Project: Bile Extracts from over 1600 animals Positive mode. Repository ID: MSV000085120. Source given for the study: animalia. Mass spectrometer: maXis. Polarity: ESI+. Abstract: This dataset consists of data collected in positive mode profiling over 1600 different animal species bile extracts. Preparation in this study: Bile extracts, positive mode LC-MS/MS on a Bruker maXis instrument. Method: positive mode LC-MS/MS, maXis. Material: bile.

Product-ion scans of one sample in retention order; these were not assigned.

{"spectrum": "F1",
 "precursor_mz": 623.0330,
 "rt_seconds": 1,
 "peaks": {"125.9945": 5, "204.9755": 4, "269.9349": 4, "287.9461": 6, "289.9445": 8, "291.9374": 4, "329.9605": 5, "331.9513": 14, "333.9510": 5, "351.9586": 8, "353.9469": 5, "373.9668": 5, "393.9691": 25, "395.9688": 5, "413.9779": 15, "415.9752": 16, "455.9897": 23, "457.9834": 6, "475.9916": 23, "477.9895": 40, "478.9861": 5, "540.0057": 100, "541.0068": 14, "558.0154": 34, "559.0264": 4, "623.0332": 91}}

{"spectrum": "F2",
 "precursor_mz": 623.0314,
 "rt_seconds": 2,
 "peaks": {"247.9345": 4, "269.9358": 5, "287.9486": 5, "289.9464": 8, "290.9288": 5, "291.9368": 4, "311.9438": 4, "329.9570": 6, "331.9510": 14, "351.9613": 7, "352.9469": 4, "353.9548": 5, "373.9643": 4, "393.9688": 22, "413.9755": 16, "415.9737": 18, "455.9890": 21, "457.9791": 6, "475.9934": 25, "477.9888": 42, "478.9855": 4, "540.0054": 100, "541.0070": 12, "558.0167": 37, "623.0323": 97}}

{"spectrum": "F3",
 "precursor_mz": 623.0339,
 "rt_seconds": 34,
 "peaks": {"125.9943": 5, "245.9365": 4, "269.9344": 5, "289.9408": 8, "290.9270": 6, "291.9390": 5, "329.9586": 5, "331.9557": 15, "351.9587": 7, "352.9438": 4, "353.9535": 8, "393.9713": 26, "413.9749": 16, "415.9709": 16, "455.9875": 23, "457.9787": 7, "475.9933": 23, "477.9893": 37, "478.9891": 5, "540.0056": 100, "541.0098": 13, "558.0179": 30, "623.0337": 92}}

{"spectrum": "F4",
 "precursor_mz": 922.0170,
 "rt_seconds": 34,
 "peaks": {"104.1098": 7, "106.1190": 3, "147.1149": 4, "204.0764": 3, "246.9405": 3, "258.1099": 11, "280.0888": 9, "296.0717": 7, "298.9513": 3, "425.2365": 3, "455.0330": 3, "663.1031": 3, "677.9648": 3, "922.0138": 100}}

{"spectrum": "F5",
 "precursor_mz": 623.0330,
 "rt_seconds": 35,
 "peaks": {"125.9940": 4, "204.9756": 5, "269.9388": 5, "287.9496": 5, "289.9455": 6, "290.9256": 5, "291.9371": 5, "329.9539": 5, "331.9562": 15, "333.9477": 6, "351.9609": 11, "353.9526": 8, "373.9543": 4, "393.9713": 25, "395.9572": 4, "413.9745": 17, "415.9721": 14, "455.9882": 18, "457.9790": 5, "475.9924": 23, "477.9885": 38, "478.9925": 5, "540.0054": 100, "541.0060": 10, "558.0188": 29, "559.0134": 5, "623.0315": 86}}

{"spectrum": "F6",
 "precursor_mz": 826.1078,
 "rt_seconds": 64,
 "peaks": {"188.0727": 63, "189.0751": 5, "205.0933": 11, "621.8859": 5, "622.0319": 100, "623.0014": 8, "623.0455": 12}}

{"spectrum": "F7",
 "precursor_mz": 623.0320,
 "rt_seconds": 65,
 "peaks": {"289.9456": 8, "290.9265": 5, "291.9365": 5, "329.9611": 5, "331.9555": 13, "333.9472": 5, "351.9597": 11, "353.9550": 6, "373.9670": 5, "393.9706": 26, "413.9761": 14, "415.9702": 16, "455.9872": 23, "457.9852": 6, "475.9953": 22, "477.9889": 44, "478.9887": 4, "540.0048": 100, "541.0049": 11, "558.0153": 37, "559.0191": 5, "623.0305": 82}}

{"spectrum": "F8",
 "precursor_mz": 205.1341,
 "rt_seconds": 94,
 "peaks": {"102.8978": 4, "103.0583": 6, "106.0687": 11, "117.0585": 10, "118.0674": 14, "121.0807": 5, "133.0819": 4, "139.1252": 5, "145.0779": 36, "146.0888": 5, "155.0749": 4, "160.1154": 33, "161.1193": 6, "186.0742": 5, "187.0699": 5, "187.1246": 100, "188.1257": 15, "205.1343": 24}}

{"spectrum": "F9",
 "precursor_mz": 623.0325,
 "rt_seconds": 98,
 "peaks": {"125.9940": 5, "269.9360": 5, "287.9468": 5, "289.9430": 7, "290.9268": 5, "291.9406": 5, "329.9565": 5, "331.9546": 13, "351.9603": 11, "353.9566": 5, "373.9626": 5, "393.9694": 24, "395.9668": 4, "413.9770": 18, "415.9723": 15, "455.9860": 20, "457.9745": 7, "475.9928": 24, "477.9901": 44, "478.9913": 5, "540.0057": 100, "541.0104": 14, "558.0158": 36, "559.0293": 4, "623.0334": 93}}

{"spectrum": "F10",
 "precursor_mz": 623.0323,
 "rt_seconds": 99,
 "peaks": {"125.9934": 4, "269.9391": 6, "287.9470": 4, "289.9438": 6, "290.9269": 6, "291.9406": 4, "331.9543": 15, "351.9607": 9, "353.9561": 4, "373.9642": 4, "393.9695": 22, "395.9662": 4, "413.9764": 12, "415.9715": 13, "455.9872": 18, "457.9822": 6, "475.9945": 26, "477.9884": 37, "478.9937": 4, "540.0045": 100, "541.0059": 11, "558.0167": 34, "623.0316": 91}}

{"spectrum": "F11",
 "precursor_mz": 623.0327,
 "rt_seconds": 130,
 "peaks": {"269.9381": 6, "289.9452": 8, "290.9254": 5, "291.9383": 4, "331.9522": 12, "333.9471": 5, "351.9565": 7, "353.9537": 5, "373.9636": 6, "393.9702": 23, "395.9664": 4, "413.9727": 17, "415.9745": 13, "455.9861": 19, "457.9813": 7, "475.9921": 27, "477.9880": 40, "478.9949": 5, "539.8950": 5, "540.0054": 100, "541.0069": 13, "558.0177": 32, "559.0222": 5, "623.0314": 95}}

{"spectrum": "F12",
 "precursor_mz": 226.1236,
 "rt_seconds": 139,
 "peaks": {"103.0590": 4, "107.0658": 4, "110.0728": 4, "111.0909": 4, "124.0853": 4, "125.0730": 4, "130.0950": 4, "131.0403": 4, "134.0621": 4, "136.9313": 5, "139.1253": 4, "158.0138": 4, "165.1033": 5, "170.0908": 5, "171.0973": 14, "184.0774": 4, "190.9593": 8, "198.0633": 6, "198.0941": 9, "216.1119": 4, "224.1302": 5, "226.1225": 100}}

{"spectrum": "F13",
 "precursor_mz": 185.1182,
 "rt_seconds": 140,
 "peaks": {"95.9791": 27, "103.0582": 53, "118.0690": 100, "137.1051": 28, "141.0939": 26, "144.0815": 31, "146.0838": 35, "157.0705": 92}}

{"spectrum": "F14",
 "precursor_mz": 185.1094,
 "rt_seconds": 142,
 "peaks": {"105.0355": 4, "108.0343": 5, "110.0742": 6, "113.9753": 4, "118.0705": 5, "143.0704": 4, "144.0690": 8, "157.0241": 5, "157.0760": 23, "158.0896": 6, "171.0865": 4, "185.1087": 100}}

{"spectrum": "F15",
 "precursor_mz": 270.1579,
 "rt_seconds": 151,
 "peaks": {"104.9939": 4, "130.0912": 4, "136.0644": 4, "136.0981": 4, "149.0681": 6, "161.0732": 4, "161.0887": 4, "164.1185": 4, "174.9966": 4, "178.1481": 6, "181.0929": 5, "189.0990": 5, "211.1352": 4, "217.1265": 4, "227.1308": 6, "228.1036": 6, "233.1047": 4, "239.1071": 5, "241.1045": 4, "242.1266": 6, "251.1164": 4, "254.1387": 4, "255.1099": 6, "268.1281": 12, "270.1611": 100}}

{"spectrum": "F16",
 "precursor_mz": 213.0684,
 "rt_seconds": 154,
 "peaks": {"113.0407": 5, "126.0616": 6, "140.0507": 19, "140.1262": 6, "141.0522": 5, "150.1020": 5, "157.0816": 6, "167.0347": 5, "167.0624": 15, "168.0832": 7, "169.0935": 6, "182.0215": 5, "184.7926": 5, "185.0723": 100, "186.0787": 17, "213.0644": 8}}

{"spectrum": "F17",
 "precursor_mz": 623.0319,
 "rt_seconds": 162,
 "peaks": {"247.9357": 4, "269.9346": 6, "289.9422": 6, "291.9353": 4, "331.9525": 13, "351.9596": 8, "353.9500": 5, "393.9697": 20, "413.9767": 15, "415.9738": 14, "455.9888": 19, "457.9814": 6, "475.9938": 22, "477.9895": 37, "478.9822": 5, "540.0044": 100, "541.0083": 13, "558.0161": 32, "623.0308": 90}}

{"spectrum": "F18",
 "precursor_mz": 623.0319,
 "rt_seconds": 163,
 "peaks": {"125.9948": 5, "269.9391": 6, "289.9456": 7, "331.9521": 11, "351.9617": 7, "353.9529": 5, "393.9685": 19, "413.9783": 15, "415.9702": 11, "455.9858": 17, "457.9838": 8, "475.9913": 23, "477.9877": 37, "540.0063": 100, "541.0074": 11, "558.0180": 29, "623.0319": 94}}

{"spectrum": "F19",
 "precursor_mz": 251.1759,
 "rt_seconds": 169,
 "peaks": {"95.0165": 6, "95.0621": 5, "131.0543": 5, "135.0080": 6, "137.1081": 100, "138.0977": 6, "156.0525": 5, "156.9786": 5, "167.0296": 7, "173.1343": 5, "182.0905": 8, "189.0070": 5, "190.1015": 6, "193.1640": 9, "195.1167": 6, "208.1111": 19, "209.0037": 7, "217.0309": 6}}

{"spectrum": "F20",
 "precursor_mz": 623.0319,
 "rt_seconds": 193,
 "peaks": {"269.9322": 5, "287.9480": 5, "289.9432": 9, "290.9263": 5, "291.9409": 4, "309.9478": 4, "329.9596": 4, "331.9553": 14, "333.9466": 5, "351.9572": 11, "353.9574": 6, "373.9670": 4, "393.9718": 25, "413.9783": 13, "415.9748": 17, "455.9861": 25, "457.9851": 9, "475.9950": 23, "477.9885": 35, "478.9869": 6, "540.0065": 100, "541.0118": 13, "558.0182": 39, "623.0331": 93}}

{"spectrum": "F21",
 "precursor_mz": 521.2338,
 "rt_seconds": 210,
 "peaks": {"110.0682": 7, "114.0683": 12, "129.1041": 9, "131.0812": 4, "136.0577": 4, "136.0760": 10, "141.1127": 5, "145.0845": 5, "157.0082": 5, "167.0797": 5, "169.1732": 5, "187.1024": 5, "195.1199": 8, "201.1285": 5, "209.1013": 5, "211.1137": 5, "213.0783": 5, "233.0776": 4, "245.1089": 5, "251.0401": 11, "258.0979": 7, "268.1479": 4, "273.0255": 6, "293.1117": 5, "336.6859": 5, "337.1404": 5, "345.2050": 86, "346.2026": 15, "362.1544": 6, "389.1716": 5, "396.1760": 5, "422.1977": 6, "469.2345": 5, "501.3192": 5, "519.1742": 5, "521.2335": 100}}

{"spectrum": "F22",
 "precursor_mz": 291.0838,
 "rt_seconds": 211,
 "peaks": {"102.0988": 4, "105.0769": 5, "109.0378": 5, "110.0181": 4, "120.0613": 17, "122.0691": 6, "125.0264": 6, "131.0553": 6, "138.9456": 5, "147.1235": 4, "157.0800": 11, "157.1036": 7, "159.1186": 5, "161.1250": 7, "165.0509": 6, "169.0966": 5, "174.0523": 4, "181.0696": 4, "197.0968": 6, "202.0960": 5, "207.0822": 5, "210.0713": 12, "211.0761": 4, "225.0931": 100, "226.0931": 14, "233.0287": 4, "243.1053": 12, "244.1278": 6, "245.0906": 4, "248.1026": 6, "251.0442": 6, "271.0608": 5, "271.0904": 19, "275.0529": 6}}

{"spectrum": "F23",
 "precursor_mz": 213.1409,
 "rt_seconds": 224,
 "peaks": {"103.0583": 5, "119.0620": 7, "122.0717": 8, "139.1165": 6, "142.0770": 6, "143.0844": 5, "150.0723": 5, "153.0667": 7, "156.0846": 8, "157.1140": 5, "166.0586": 11, "172.1112": 7, "182.0838": 5, "183.0976": 34, "193.0910": 8, "194.0956": 7, "196.1192": 6, "197.1207": 7, "198.1139": 10, "211.1247": 44, "213.1390": 100}}

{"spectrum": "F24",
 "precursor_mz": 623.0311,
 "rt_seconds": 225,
 "peaks": {"269.9392": 4, "287.9491": 5, "289.9454": 6, "290.9251": 5, "291.9413": 5, "329.9601": 5, "331.9497": 12, "351.9602": 10, "353.9553": 5, "373.9669": 5, "393.9695": 20, "395.9635": 4, "413.9761": 14, "415.9705": 13, "455.9852": 21, "457.9842": 6, "475.9928": 22, "477.9875": 39, "478.9835": 5, "540.0057": 100, "541.0079": 10, "558.0162": 32, "623.0315": 83}}

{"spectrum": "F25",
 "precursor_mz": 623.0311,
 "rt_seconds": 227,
 "peaks": {"204.9724": 4, "247.9318": 5, "267.9416": 4, "269.9370": 6, "287.9507": 6, "289.9467": 7, "290.9282": 6, "291.9391": 5, "311.9498": 5, "329.9556": 5, "331.9505": 15, "333.9506": 6, "349.9644": 6, "351.9614": 12, "352.9430": 4, "353.9561": 4, "373.9644": 7, "391.9764": 4, "393.9712": 30, "395.9635": 5, "413.9776": 17, "415.9704": 15, "455.9893": 24, "457.9859": 8, "475.9927": 26, "477.9896": 44, "478.9844": 6, "540.0054": 100, "541.0111": 11, "558.0147": 34, "559.0214": 4, "623.0307": 98}}

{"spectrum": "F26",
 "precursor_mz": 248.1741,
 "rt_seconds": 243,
 "peaks": {"103.0553": 8, "105.0499": 6, "105.0720": 45, "110.0767": 5, "117.0578": 8, "132.0821": 8, "133.0666": 13, "134.0655": 7, "135.0934": 5, "159.0940": 51, "160.0948": 8, "188.1189": 100, "189.1248": 15, "248.1727": 5}}

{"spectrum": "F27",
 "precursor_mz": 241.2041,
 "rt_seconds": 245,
 "peaks": {"95.0912": 17, "96.0922": 12, "119.0815": 10, "123.0768": 6, "123.0983": 21, "123.1199": 100, "124.1231": 22, "139.0876": 8, "139.1101": 14, "140.0838": 7, "140.1196": 10, "140.1405": 24, "144.0856": 9, "189.0982": 6, "190.1029": 7, "203.1320": 16, "216.9593": 12}}

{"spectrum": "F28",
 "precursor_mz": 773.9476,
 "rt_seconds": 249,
 "peaks": {"337.2508": 15, "338.2538": 4, "462.2653": 100, "463.2687": 30, "464.2672": 8, "480.2758": 43, "481.2794": 13, "498.2861": 29, "499.2907": 9, "516.2970": 12}}

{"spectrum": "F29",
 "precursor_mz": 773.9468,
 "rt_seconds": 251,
 "peaks": {"337.2511": 16, "462.2654": 100, "463.2691": 30, "464.2660": 9, "480.2762": 44, "481.2795": 13, "498.2867": 28, "499.2910": 9, "516.2974": 11}}

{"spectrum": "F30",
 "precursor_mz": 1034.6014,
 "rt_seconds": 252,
 "peaks": {"337.2512": 12, "462.2653": 100, "463.2686": 32, "464.2672": 10, "480.2755": 50, "481.2797": 17, "482.2784": 5, "498.2862": 33, "499.2897": 11, "516.2968": 13, "517.3003": 4, "1031.5941": 7, "1032.5990": 4}}

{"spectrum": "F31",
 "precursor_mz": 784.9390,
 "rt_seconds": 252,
 "peaks": {"337.2525": 14, "338.2522": 4, "413.2637": 8, "462.2657": 81, "463.2680": 26, "464.2667": 10, "480.2755": 34, "481.2806": 11, "498.2885": 23, "499.2899": 6, "502.2606": 9, "516.2963": 8, "520.2689": 19, "521.2748": 7, "538.2795": 100, "539.2823": 28, "540.2754": 9}}

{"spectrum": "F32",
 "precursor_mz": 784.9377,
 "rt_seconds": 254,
 "peaks": {"337.2508": 17, "338.2545": 5, "413.2643": 7, "462.2659": 100, "463.2673": 33, "464.2657": 9, "480.2764": 38, "481.2770": 15, "484.2498": 6, "498.2876": 24, "499.2925": 7, "502.2641": 8, "516.2988": 8, "520.2698": 24, "521.2698": 6, "538.2792": 97, "539.2842": 32, "540.2791": 11}}

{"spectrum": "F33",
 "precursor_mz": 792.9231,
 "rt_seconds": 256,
 "peaks": {"319.2354": 5, "337.2502": 19, "338.2552": 5, "462.2669": 100, "463.2705": 27, "464.2572": 9, "480.2775": 38, "481.2768": 13, "498.2861": 21, "499.2864": 9, "500.2127": 11, "501.2164": 4, "516.2971": 6, "518.2165": 4, "520.2620": 7, "538.2819": 30, "539.2832": 12, "554.2380": 7, "560.2698": 6}}

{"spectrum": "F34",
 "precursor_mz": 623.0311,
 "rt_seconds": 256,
 "peaks": {"125.9937": 4, "269.9369": 5, "287.9501": 4, "289.9431": 8, "290.9293": 5, "291.9370": 5, "311.9502": 4, "331.9524": 13, "333.9513": 5, "351.9589": 11, "353.9550": 5, "373.9633": 5, "393.9697": 26, "395.9671": 4, "413.9758": 15, "415.9720": 16, "416.9595": 4, "455.9879": 23, "457.9816": 7, "475.9945": 26, "477.9890": 41, "478.9913": 6, "540.0063": 100, "541.0077": 13, "558.0176": 36, "623.0320": 97}}

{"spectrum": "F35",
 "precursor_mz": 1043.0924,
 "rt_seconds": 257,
 "peaks": {"337.2524": 9, "462.1811": 6, "462.2661": 81, "463.2717": 25, "464.2665": 9, "480.2776": 88, "481.2782": 21, "482.2795": 9, "498.2886": 85, "499.2924": 28, "500.2909": 6, "516.1932": 4, "516.2972": 58, "517.2476": 4, "517.3010": 22, "518.2960": 6, "520.2751": 7, "533.3230": 7, "538.2806": 100, "539.2842": 31, "540.2823": 9, "1013.5805": 4, "1031.5958": 45, "1032.4805": 5, "1032.5964": 28, "1033.5872": 13, "1034.6033": 6}}

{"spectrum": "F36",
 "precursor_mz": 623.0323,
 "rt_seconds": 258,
 "peaks": {"269.9392": 5, "289.9438": 7, "290.9273": 4, "329.9573": 4, "331.9554": 15, "351.9612": 9, "353.9546": 6, "373.9618": 4, "393.9701": 23, "413.9754": 16, "415.9730": 15, "455.9856": 19, "457.9841": 7, "475.9934": 23, "477.9894": 39, "478.9909": 5, "540.0067": 100, "541.0083": 13, "558.0173": 33, "559.0203": 4, "623.0317": 91}}

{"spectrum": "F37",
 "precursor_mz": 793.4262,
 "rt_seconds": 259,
 "peaks": {"208.0705": 8, "227.1410": 5, "319.2370": 10, "337.2451": 21, "338.2514": 5, "352.1327": 5, "413.2668": 13, "434.2701": 5, "462.2670": 100, "463.2696": 38, "464.2354": 6, "464.2641": 7, "480.2211": 7, "480.2759": 33, "481.2870": 13, "483.2703": 5, "486.3418": 4, "498.1709": 5, "498.2922": 27, "500.1220": 4, "500.2135": 9, "501.2246": 5, "502.2566": 11, "516.2838": 10, "517.3071": 5, "518.2123": 5, "520.2642": 15, "538.1836": 9, "538.2768": 48, "539.2690": 15, "540.2644": 5, "554.2523": 11, "555.2554": 4, "560.2642": 11, "561.2338": 4, "561.2828": 4}}

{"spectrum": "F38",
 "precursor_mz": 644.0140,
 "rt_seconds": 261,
 "peaks": {"234.1577": 4, "337.2401": 5, "462.2610": 7, "536.2247": 6, "554.1548": 11, "554.2440": 100, "555.2527": 23, "556.2055": 4, "557.2318": 5, "560.2708": 4, "572.2610": 16}}

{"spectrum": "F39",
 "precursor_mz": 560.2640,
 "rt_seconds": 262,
 "peaks": {"126.0234": 9, "156.0665": 4, "175.1567": 7, "196.1117": 4, "199.1467": 8, "214.1015": 6, "229.0980": 5, "229.1527": 5, "235.1581": 5, "242.0047": 12, "244.0163": 4, "245.1742": 5, "270.1270": 4, "271.0699": 4, "273.1533": 4, "313.1627": 5, "337.2507": 12, "355.2628": 7, "386.2131": 7, "386.2408": 7, "446.1753": 6, "462.2447": 7, "480.2879": 6, "481.2822": 12, "506.2290": 4, "507.2447": 9, "521.2659": 6, "524.2383": 21, "525.2590": 6, "537.2578": 5, "540.2050": 5, "542.2578": 5, "555.2537": 8, "557.2313": 10, "558.2446": 7, "560.2590": 100}}

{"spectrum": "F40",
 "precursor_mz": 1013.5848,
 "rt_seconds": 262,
 "peaks": {"337.2521": 17, "338.2603": 5, "462.2664": 100, "463.2680": 32, "464.2750": 18, "480.2758": 51, "481.2788": 17, "482.2846": 6, "498.2892": 30, "499.2919": 6, "516.2963": 7, "520.2689": 9}}
